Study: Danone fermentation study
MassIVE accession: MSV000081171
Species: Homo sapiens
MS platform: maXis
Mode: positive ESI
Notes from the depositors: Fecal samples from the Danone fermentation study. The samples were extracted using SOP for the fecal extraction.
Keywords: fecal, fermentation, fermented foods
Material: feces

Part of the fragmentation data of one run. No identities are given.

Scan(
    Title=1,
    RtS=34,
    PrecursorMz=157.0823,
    ions=[(74.9316, 5), (83.0847, 5), (97.0666, 11), (98.0548, 7), (111.0820, 4), (112.0250, 7), (112.1091, 8), (113.0775, 7), (116.9745, 7), (123.0802, 9), (128.0928, 5), (136.0399, 5), (139.0702, 8), (141.0876, 12), (143.0353, 13), (152.9903, 5), (155.0487, 6), (157.0827, 100)]
)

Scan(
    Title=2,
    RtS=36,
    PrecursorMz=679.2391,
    ions=[(337.1017, 39), (338.0993, 4), (365.1377, 100), (366.1411, 21)]
)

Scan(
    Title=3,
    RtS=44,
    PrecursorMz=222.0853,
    ions=[(86.9558, 3), (100.9324, 3), (105.0330, 11), (119.0350, 6), (119.0764, 3), (120.0785, 7), (122.0670, 4), (123.0693, 3), (134.0597, 67), (135.0601, 5), (147.0468, 6), (148.9883, 3), (149.0459, 3), (157.1002, 3), (159.0664, 3), (167.0137, 3), (175.1231, 3), (178.0726, 4), (181.0896, 3), (186.0918, 6), (194.0851, 3), (197.0080, 4), (204.0795, 23), (205.0798, 5), (215.0226, 6), (216.0194, 3), (218.9543, 6), (222.0873, 100)]
)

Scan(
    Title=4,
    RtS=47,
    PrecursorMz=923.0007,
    ions=[(212.9203, 4), (229.9216, 9), (238.9538, 4), (245.9368, 4), (246.9203, 4), (247.9298, 20), (248.9154, 6), (250.9112, 15), (319.9337, 6), (321.9284, 13), (339.9449, 6), (341.9368, 7), (342.9220, 4), (431.9499, 5), (433.9417, 9), (453.9443, 9), (454.9368, 4), (543.9602, 4), (545.9515, 8), (565.9609, 18), (657.9610, 7), (675.9793, 5), (677.9747, 39), (678.9756, 8), (789.9890, 59), (790.9957, 10), (808.0089, 4), (923.0129, 100)]
)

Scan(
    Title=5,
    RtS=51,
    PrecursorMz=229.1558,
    ions=[(86.0946, 66), (105.0330, 8), (106.0400, 8), (116.0701, 100), (117.0747, 7), (121.0342, 9), (123.0410, 8), (127.0855, 8), (130.0598, 7), (132.0978, 9), (149.0592, 58), (150.0637, 6), (163.0533, 8), (163.1099, 5), (167.0911, 9), (169.0898, 10), (172.1278, 5), (182.0230, 6), (182.1250, 6), (186.9633, 11), (200.1044, 6), (206.0013, 6), (210.1178, 6), (211.0952, 39), (211.1729, 6), (212.0967, 10), (212.1323, 6), (223.9594, 9)]
)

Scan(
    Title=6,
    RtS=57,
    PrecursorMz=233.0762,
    ions=[(86.0974, 6), (87.0981, 11), (105.0335, 10), (123.1075, 6), (129.0195, 6), (133.0956, 4), (158.0860, 4), (173.0223, 8), (181.1018, 5), (186.1472, 3), (190.0592, 4), (196.0961, 4), (197.0131, 5), (198.0616, 5), (202.0071, 3), (209.0633, 10), (211.0434, 4), (214.0487, 5), (214.1634, 6), (215.0266, 14), (216.1493, 8), (218.0662, 3), (220.0265, 4), (225.0887, 5), (231.1723, 7), (233.0776, 100)]
)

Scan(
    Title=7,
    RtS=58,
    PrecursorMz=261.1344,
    ions=[(105.0293, 45), (118.0598, 69), (121.0866, 51), (125.0956, 39), (132.0991, 43), (139.0750, 61), (143.1053, 37), (144.1122, 47), (144.9928, 65), (146.0771, 57), (161.0067, 57), (166.9978, 43), (169.0333, 51), (170.0514, 59), (181.0976, 100), (188.1724, 37), (189.1149, 45), (194.1104, 47), (196.0589, 39), (199.0643, 43), (204.0018, 67), (205.0374, 92), (215.0241, 51), (217.0888, 47), (235.1065, 41), (237.0292, 78), (238.1130, 82), (245.0929, 45)]
)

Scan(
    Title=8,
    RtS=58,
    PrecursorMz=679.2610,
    ions=[(337.1034, 61), (338.1015, 6), (365.1332, 100), (366.1335, 25), (367.1473, 7)]
)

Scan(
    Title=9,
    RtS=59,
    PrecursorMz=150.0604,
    ions=[(84.9551, 7), (89.0565, 9), (105.0096, 6), (105.0305, 100), (106.0344, 11), (115.0567, 9), (129.1341, 11), (144.9786, 10), (150.0617, 73)]
)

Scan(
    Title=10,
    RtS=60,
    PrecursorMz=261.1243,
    ions=[(86.0937, 10), (105.0318, 5), (116.0680, 7), (123.0222, 4), (131.0035, 16), (132.1063, 13), (143.1045, 11), (151.0388, 5), (162.0386, 8), (174.0526, 6), (174.1179, 6), (180.0927, 9), (182.0803, 5), (183.0404, 7), (191.0372, 7), (196.1717, 6), (212.1436, 6), (214.1231, 8), (217.0432, 5), (221.0645, 7), (227.1621, 6), (230.8730, 5), (234.1204, 5), (242.1116, 5), (243.0296, 12), (259.1007, 5), (259.1490, 6), (261.1267, 100)]
)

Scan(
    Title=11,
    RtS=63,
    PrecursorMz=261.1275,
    ions=[(84.0794, 7), (100.0838, 6), (124.0732, 10), (127.1099, 8), (131.0019, 7), (131.0513, 11), (132.0817, 6), (132.0978, 5), (138.0607, 6), (153.0208, 6), (158.0249, 9), (165.0511, 6), (168.9742, 8), (170.0696, 11), (186.0583, 6), (198.1115, 8), (204.1037, 8), (205.0425, 8), (207.1257, 7), (214.1163, 6), (215.0156, 6), (219.0137, 8), (237.0670, 8), (238.8789, 7), (243.1449, 10), (261.1291, 100)]
)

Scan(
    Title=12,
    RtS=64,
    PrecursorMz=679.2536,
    ions=[(337.1052, 47), (338.1110, 11), (365.0899, 7), (365.1368, 100), (366.1403, 17)]
)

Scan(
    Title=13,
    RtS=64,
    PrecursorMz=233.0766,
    ions=[(84.0790, 5), (86.0973, 4), (98.0782, 7), (100.0769, 5), (105.0323, 28), (106.0345, 7), (115.0542, 8), (125.0915, 8), (133.1015, 4), (137.0215, 5), (155.0685, 5), (160.9899, 6), (166.9963, 5), (167.0941, 6), (176.0810, 6), (188.0348, 5), (195.9937, 6), (196.1343, 4), (197.0172, 10), (203.0492, 6), (214.0722, 6), (215.0247, 13), (215.0775, 5), (216.0204, 5), (216.1133, 4), (216.1526, 12), (217.1027, 4), (233.0785, 100)]
)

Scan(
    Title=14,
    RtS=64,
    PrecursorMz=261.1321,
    ions=[(84.0447, 5), (86.0960, 5), (100.0647, 4), (111.0419, 4), (120.0786, 5), (130.9992, 5), (132.0966, 5), (133.1016, 6), (140.0397, 6), (140.0738, 6), (152.0708, 5), (159.0447, 5), (159.0888, 4), (162.0858, 6), (163.0282, 4), (167.0174, 4), (171.0602, 4), (185.0572, 5), (211.0941, 4), (216.0785, 3), (217.0793, 4), (220.9726, 5), (243.0325, 5), (243.1490, 7), (244.1124, 4), (245.0255, 5), (251.0468, 5), (261.1287, 100)]
)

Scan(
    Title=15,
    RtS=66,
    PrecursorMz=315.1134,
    ions=[(105.0320, 11), (149.0589, 100), (150.0614, 11)]
)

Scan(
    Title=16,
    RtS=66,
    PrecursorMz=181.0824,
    ions=[(95.9729, 5), (96.0713, 5), (97.9670, 13), (103.0540, 4), (106.0633, 6), (106.9620, 4), (113.9625, 5), (119.0012, 5), (122.0674, 7), (123.0312, 5), (131.9754, 4), (139.9626, 7), (141.9596, 8), (155.0275, 8), (156.9942, 4), (157.9753, 17), (159.9696, 40), (165.0513, 4), (176.9943, 5), (177.9773, 5), (181.0841, 100)]
)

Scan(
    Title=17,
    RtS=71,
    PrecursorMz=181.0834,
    ions=[(95.0474, 4), (98.0193, 4), (105.0369, 7), (108.0412, 5), (113.9568, 11), (123.0422, 10), (132.0417, 3), (135.1154, 3), (137.0336, 5), (139.9586, 4), (141.0359, 7), (141.9587, 11), (143.9925, 5), (145.0476, 4), (152.0686, 7), (157.9714, 7), (159.9697, 17), (162.0759, 4), (176.9774, 3), (181.0845, 100)]
)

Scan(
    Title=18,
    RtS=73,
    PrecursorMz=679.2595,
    ions=[(337.0579, 5), (337.1032, 55), (338.1053, 11), (365.1345, 100), (366.1400, 28), (367.1380, 6)]
)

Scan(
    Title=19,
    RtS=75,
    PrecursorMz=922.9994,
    ions=[(229.9193, 5), (232.9198, 4), (236.9641, 3), (245.9353, 7), (246.9193, 5), (247.9302, 20), (250.9122, 3), (259.9335, 3), (299.9261, 4), (319.9313, 5), (321.9279, 14), (341.9354, 4), (433.9504, 5), (436.9387, 3), (451.9539, 4), (453.9477, 6), (545.9547, 5), (565.9602, 10), (566.9554, 4), (657.9777, 6), (675.9784, 5), (677.9764, 30), (678.9811, 7), (789.8913, 3), (789.9874, 55), (791.0036, 6), (808.0024, 5), (923.0112, 100)]
)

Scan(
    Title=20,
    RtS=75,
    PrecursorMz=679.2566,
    ions=[(337.1066, 64), (338.1037, 14), (339.1078, 5), (364.1496, 4), (365.1338, 100), (366.1385, 20), (367.1440, 5)]
)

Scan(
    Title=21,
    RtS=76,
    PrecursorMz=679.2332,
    ions=[(337.1055, 40), (338.1086, 13), (365.1346, 100), (366.1364, 19), (367.1414, 6)]
)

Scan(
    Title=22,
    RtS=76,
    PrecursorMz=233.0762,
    ions=[(105.0318, 11), (131.0479, 5), (134.0441, 4), (136.0770, 2), (139.0724, 3), (147.1123, 2), (159.0883, 3), (160.9950, 3), (163.0228, 3), (168.1022, 3), (183.0607, 4), (187.0419, 3), (197.0143, 3), (197.0814, 3), (198.0792, 5), (201.0397, 2), (215.0177, 6), (215.0943, 3), (216.1584, 2), (218.0659, 5), (227.0217, 4), (233.0779, 100)]
)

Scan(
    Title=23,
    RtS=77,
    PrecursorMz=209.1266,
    ions=[(97.1007, 11), (105.0291, 21), (107.0493, 8), (122.0796, 5), (123.9696, 8), (130.0685, 8), (140.9868, 7), (145.0477, 7), (146.0090, 5), (147.0884, 21), (147.8264, 6), (148.0891, 6), (149.0603, 80), (154.0581, 7), (163.0348, 7), (165.0255, 8), (165.0535, 5), (184.9729, 5), (185.0252, 7), (193.0973, 5), (193.1358, 6), (195.0575, 12), (202.9343, 6), (205.0075, 8), (209.1272, 100)]
)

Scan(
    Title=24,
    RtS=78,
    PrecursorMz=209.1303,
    ions=[(81.0698, 8), (95.0722, 6), (105.0290, 6), (109.0722, 6), (122.0933, 7), (133.0721, 5), (147.0400, 6), (148.0019, 6), (149.0580, 40), (153.1243, 6), (190.0534, 7), (191.1100, 5), (194.0058, 7), (202.9595, 7), (209.1294, 100)]
)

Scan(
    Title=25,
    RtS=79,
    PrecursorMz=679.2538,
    ions=[(337.1041, 64), (338.1020, 7), (365.1346, 100), (366.1347, 41), (367.1447, 11)]
)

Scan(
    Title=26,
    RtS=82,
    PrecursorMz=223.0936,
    ions=[(105.0333, 36), (122.0977, 11), (139.0326, 6), (141.9564, 9), (147.1168, 6), (148.1163, 6), (151.1122, 8), (160.9887, 10), (167.0195, 6), (180.0663, 8), (187.1505, 7), (192.0612, 10), (197.0149, 10), (200.0008, 8), (203.0188, 10), (205.0259, 7), (208.9723, 4), (210.0057, 6), (211.0757, 7), (216.9733, 5), (217.0722, 8), (219.0103, 6), (223.0916, 100)]
)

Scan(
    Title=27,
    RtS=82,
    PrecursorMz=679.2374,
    ions=[(291.0873, 5), (337.0288, 4), (337.1034, 57), (356.8698, 4), (364.9379, 4), (365.1360, 100), (366.1397, 17), (367.1389, 5), (382.9666, 4), (668.7182, 4)]
)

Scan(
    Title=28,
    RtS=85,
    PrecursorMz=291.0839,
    ions=[(86.0988, 11), (123.0431, 37), (124.0451, 10), (134.1137, 11), (139.0378, 100), (140.0401, 15), (144.0630, 9), (144.1056, 15), (144.1392, 11), (147.0384, 23), (152.0382, 9), (153.0558, 8), (159.0386, 10), (164.0434, 10), (165.0548, 49), (169.0563, 16), (188.9787, 11), (195.0506, 11), (207.0126, 10), (207.0656, 22), (211.0039, 11), (229.0447, 8), (233.0836, 16), (238.0998, 9), (272.1874, 9), (273.1914, 8), (278.0045, 9), (291.0857, 58)]
)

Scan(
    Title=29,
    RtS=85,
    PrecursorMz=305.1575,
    ions=[(94.0667, 10), (95.0470, 7), (101.0582, 9), (134.9742, 7), (138.0596, 12), (146.9723, 7), (147.0885, 8), (151.0402, 16), (164.9943, 8), (165.0551, 7), (167.0588, 7), (171.1065, 7), (174.1261, 7), (185.0898, 10), (189.1169, 7), (192.1244, 8), (204.1382, 8), (215.0207, 13), (219.1607, 8), (234.9086, 7), (275.0399, 8), (275.0999, 8), (285.0676, 15), (288.9476, 8), (300.1805, 9), (303.0853, 7), (303.1302, 10), (305.1570, 100)]
)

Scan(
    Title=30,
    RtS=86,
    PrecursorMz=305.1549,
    ions=[(93.0666, 9), (105.0311, 5), (117.0667, 9), (125.0736, 6), (151.0318, 5), (155.1081, 7), (163.0636, 10), (165.0955, 8), (169.0203, 7), (175.0699, 7), (177.0205, 9), (182.0497, 6), (188.1078, 5), (219.0158, 6), (229.0672, 6), (251.1137, 5), (257.0906, 6), (259.1777, 8), (267.0493, 8), (267.1501, 5), (281.0429, 6), (283.0213, 5), (286.1806, 6), (289.3007, 13), (290.1063, 7), (303.1162, 5), (303.2204, 5), (305.1554, 100)]
)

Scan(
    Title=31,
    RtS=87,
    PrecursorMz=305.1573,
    ions=[(87.0424, 71), (139.0448, 69), (150.9831, 73), (156.0805, 69), (156.9448, 64), (160.1147, 51), (163.0224, 36), (170.9934, 38), (179.0689, 44), (181.0532, 51), (188.1055, 38), (201.0138, 67), (206.0823, 71), (207.0827, 53), (209.0572, 40), (210.9971, 38), (227.0007, 56), (249.1767, 40), (260.0124, 38), (271.0458, 53), (281.0289, 42), (283.0305, 40), (290.1854, 49), (293.0672, 67), (295.1939, 38), (303.1135, 42), (303.1346, 100), (303.1705, 42)]
)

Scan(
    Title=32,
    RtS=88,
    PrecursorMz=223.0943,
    ions=[(105.0327, 17), (123.0562, 6), (136.0685, 7), (138.0980, 8), (141.9534, 5), (147.0549, 12), (157.9754, 7), (160.9800, 6), (174.0228, 6), (176.0635, 6), (188.0898, 9), (201.0789, 8), (205.0376, 8), (206.0896, 6), (206.1185, 5), (215.0172, 11), (217.0688, 6), (223.0957, 100)]
)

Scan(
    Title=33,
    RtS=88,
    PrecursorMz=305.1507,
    ions=[(83.0455, 34), (84.0135, 64), (111.0414, 66), (117.0561, 50), (130.0870, 62), (136.0836, 66), (137.0617, 100), (156.0753, 42), (163.0871, 38), (170.0067, 76), (176.9410, 44), (178.0485, 46), (184.0985, 38), (202.1034, 48), (204.9431, 44), (215.0674, 62), (223.1579, 46), (231.1154, 52), (234.0418, 42), (234.0873, 70), (235.0339, 44), (237.1664, 56), (259.0308, 42), (261.0568, 100), (265.0393, 58), (281.8880, 48), (303.1632, 36), (303.1947, 52)]
)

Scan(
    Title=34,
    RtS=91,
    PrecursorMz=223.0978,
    ions=[(102.9662, 29), (105.0336, 100), (119.0198, 53), (123.0527, 37), (139.0367, 27), (147.0319, 26), (149.0082, 29), (154.9430, 38), (159.0467, 51), (160.9901, 22), (176.0750, 29), (180.1084, 82), (186.9911, 34), (205.0476, 30), (207.0990, 23), (214.9988, 41)]
)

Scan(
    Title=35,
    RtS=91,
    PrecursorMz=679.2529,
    ions=[(337.0365, 5), (337.1061, 68), (338.1099, 9), (365.1365, 100), (366.0919, 5), (366.1361, 16), (367.1400, 7)]
)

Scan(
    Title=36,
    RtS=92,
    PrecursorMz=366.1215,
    ions=[(83.0349, 67), (83.0826, 52), (97.0300, 55), (118.0501, 76), (120.0647, 60), (134.0580, 69), (137.0550, 64), (141.0129, 50), (165.0395, 48), (165.0860, 57), (175.0424, 55), (197.0099, 64), (201.0966, 76), (204.0676, 100), (209.0317, 45), (215.1689, 48), (231.0772, 62), (233.0769, 83), (247.1417, 45), (256.1156, 62), (301.1030, 81), (311.0949, 57), (319.2010, 67), (337.0530, 67), (346.2072, 50), (347.1927, 55), (353.0348, 62), (364.4460, 67)]
)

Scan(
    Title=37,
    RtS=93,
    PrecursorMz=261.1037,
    ions=[(84.9414, 6), (86.0607, 8), (119.0206, 10), (124.0755, 5), (130.0605, 6), (149.0105, 5), (156.1030, 10), (159.1008, 10), (161.0088, 8), (161.0953, 8), (167.1030, 7), (176.9762, 5), (184.0537, 9), (192.9996, 5), (209.1269, 9), (213.0342, 6), (214.1146, 8), (218.0936, 4), (225.1673, 6), (227.1334, 7), (253.0567, 13), (261.1064, 100)]
)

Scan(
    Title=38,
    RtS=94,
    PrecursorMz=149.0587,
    ions=[(105.0327, 33), (106.0366, 4), (113.9659, 2), (121.0444, 3), (135.0725, 2), (140.9572, 2), (149.0590, 100)]
)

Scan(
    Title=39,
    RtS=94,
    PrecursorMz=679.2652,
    ions=[(337.0545, 4), (337.1053, 51), (338.1106, 9), (365.1341, 100), (366.1401, 14)]
)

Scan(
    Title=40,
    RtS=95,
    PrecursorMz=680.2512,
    ions=[(337.1047, 60), (338.1048, 13), (365.1351, 100), (366.1371, 27)]
)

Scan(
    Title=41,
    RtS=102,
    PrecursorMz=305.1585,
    ions=[(120.0628, 5), (137.0607, 11), (163.0716, 5), (170.9963, 6), (171.0094, 7), (172.0038, 5), (178.0433, 5), (184.0994, 7), (190.7697, 5), (205.0226, 7), (205.0946, 7), (208.0567, 6), (212.9828, 7), (224.9236, 5), (227.1475, 5), (232.1047, 5), (234.1478, 5), (241.0797, 5), (247.1827, 6), (249.1389, 8), (254.1313, 7), (263.0703, 5), (272.0738, 5), (275.8494, 9), (285.1535, 6), (303.1730, 6), (303.2034, 10), (305.1545, 100)]
)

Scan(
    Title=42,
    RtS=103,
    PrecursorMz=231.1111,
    ions=[(105.0321, 15), (130.0639, 23), (131.0027, 6), (144.0879, 14), (154.0694, 6), (157.0504, 6), (157.0915, 6), (158.0936, 48), (159.1002, 21), (167.0332, 6), (167.0676, 6), (168.1398, 10), (170.0654, 7), (182.9958, 8), (188.0707, 26), (191.0200, 8), (191.0701, 6), (194.0056, 6), (194.1193, 7), (197.0077, 8), (206.0973, 11), (209.0658, 14), (214.0305, 7), (214.0854, 51), (216.0453, 6), (218.0666, 11), (220.0521, 7), (231.1134, 100)]
)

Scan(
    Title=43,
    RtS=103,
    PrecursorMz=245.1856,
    ions=[(79.0531, 9), (84.0786, 5), (86.0950, 100), (87.0972, 10), (118.0851, 5), (124.1204, 7), (129.0992, 11), (130.0862, 12), (132.0278, 20), (132.0990, 18), (133.0999, 8), (147.1128, 15), (163.0254, 6), (165.0568, 6), (173.0435, 7), (189.0437, 5), (190.0195, 8), (191.0922, 7), (191.1675, 6), (209.0725, 7), (209.1069, 5), (211.1382, 7), (217.1027, 8), (223.0645, 8), (229.1237, 10), (235.0496, 5), (245.1868, 76)]
)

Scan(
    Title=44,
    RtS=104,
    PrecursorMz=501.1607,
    ions=[(84.0167, 7), (85.0266, 6), (129.1015, 6), (130.9725, 5), (149.0578, 11), (158.0528, 7), (174.9664, 7), (185.1069, 6), (185.1335, 6), (186.0601, 6), (200.1286, 5), (207.1088, 5), (214.0894, 6), (219.1116, 6), (246.0371, 6), (259.0566, 10), (264.0356, 6), (298.0460, 11), (299.1432, 14), (337.1041, 14), (379.0977, 7), (393.1212, 7), (419.0712, 6), (437.8192, 8), (443.0874, 7), (484.2196, 6), (499.1540, 6), (501.1557, 100)]
)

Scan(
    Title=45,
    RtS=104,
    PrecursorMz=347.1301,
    ions=[(86.0945, 6), (125.0574, 10), (136.0714, 6), (137.0454, 6), (140.0474, 5), (144.1027, 11), (149.0574, 6), (152.1072, 8), (153.0546, 47), (154.0608, 19), (155.1015, 5), (156.0312, 6), (163.0691, 10), (183.0999, 7), (185.0808, 100), (186.0854, 20), (195.1344, 7), (200.1140, 6), (216.0257, 7), (220.9666, 6), (226.0487, 7), (233.0750, 6), (257.0781, 7), (257.1058, 6), (277.0420, 6), (318.9089, 6), (345.1126, 7), (347.1250, 8)]
)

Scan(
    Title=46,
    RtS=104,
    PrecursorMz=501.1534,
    ions=[(87.0434, 11), (105.0300, 8), (115.0980, 8), (171.0715, 11), (243.1176, 10), (261.0581, 8), (275.0572, 9), (281.1107, 10), (283.8347, 10), (315.0236, 8), (319.1483, 8), (332.0694, 9), (339.1013, 17), (348.1088, 9), (349.1772, 8), (357.0666, 10), (364.0238, 9), (365.1036, 9), (366.0861, 9), (391.0890, 9), (399.1054, 13), (404.1002, 9), (440.9311, 11), (498.1532, 8), (498.2624, 12), (499.1314, 10), (499.2597, 8), (501.1554, 100)]
)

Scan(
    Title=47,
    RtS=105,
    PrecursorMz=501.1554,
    ions=[(114.0880, 7), (127.0350, 10), (184.0704, 10), (190.0320, 7), (200.0768, 6), (202.9507, 7), (215.0256, 6), (223.0533, 6), (224.0925, 6), (245.0724, 13), (259.1036, 7), (277.0555, 7), (292.1743, 7), (293.1045, 11), (296.9902, 11), (298.0659, 6), (298.1886, 6), (300.1364, 6), (321.1232, 7), (339.0821, 6), (347.1017, 9), (379.0973, 6), (413.1256, 6), (457.4977, 7), (480.2646, 6), (483.1882, 6), (499.1970, 6), (501.1616, 100)]
)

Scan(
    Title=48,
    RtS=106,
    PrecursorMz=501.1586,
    ions=[(105.0429, 49), (162.0780, 47), (177.0762, 55), (184.9922, 49), (188.1252, 51), (204.0740, 74), (205.0348, 57), (226.0071, 53), (229.0722, 53), (243.0443, 84), (261.0210, 67), (261.1051, 98), (277.1094, 65), (291.0297, 65), (291.0956, 86), (303.1288, 53), (310.2411, 84), (313.1153, 49), (331.1242, 59), (348.1083, 49), (354.1095, 80), (359.0965, 57), (369.0507, 49), (415.1026, 69), (419.0125, 100), (427.2692, 63), (456.2527, 53), (499.1366, 65)]
)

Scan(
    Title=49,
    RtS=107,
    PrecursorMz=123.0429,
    ions=[(95.0485, 17), (95.9487, 5), (96.0812, 10), (104.0104, 7), (123.0424, 100)]
)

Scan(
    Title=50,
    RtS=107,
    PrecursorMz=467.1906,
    ions=[(105.0341, 7), (122.0608, 7), (139.0429, 7), (146.9939, 6), (149.0112, 7), (210.0769, 8), (210.1077, 7), (214.0846, 7), (227.0978, 11), (257.1035, 7), (270.0913, 6), (271.0760, 6), (291.0849, 7), (304.9639, 6), (305.7181, 9), (317.1123, 7), (319.0945, 8), (336.1065, 7), (371.0770, 7), (380.1354, 12), (383.9614, 7), (391.0363, 6), (417.1642, 7), (426.8265, 7), (428.1108, 7), (442.1638, 7), (450.1098, 9), (467.1878, 100)]
)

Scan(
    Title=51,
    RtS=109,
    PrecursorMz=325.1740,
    ions=[(114.1002, 4), (116.0734, 8), (141.0579, 5), (149.8102, 5), (151.0234, 4), (154.0606, 4), (155.0210, 4), (155.0681, 4), (181.1052, 4), (183.0359, 5), (183.1109, 4), (189.1011, 8), (194.9955, 4), (197.0390, 5), (206.9656, 7), (207.1107, 15), (208.1840, 6), (242.0717, 4), (243.0739, 6), (264.1356, 5), (268.0721, 4), (285.0670, 6), (291.1170, 9), (317.0265, 5), (323.1214, 6), (323.1550, 12), (323.1908, 8), (325.1754, 100)]
)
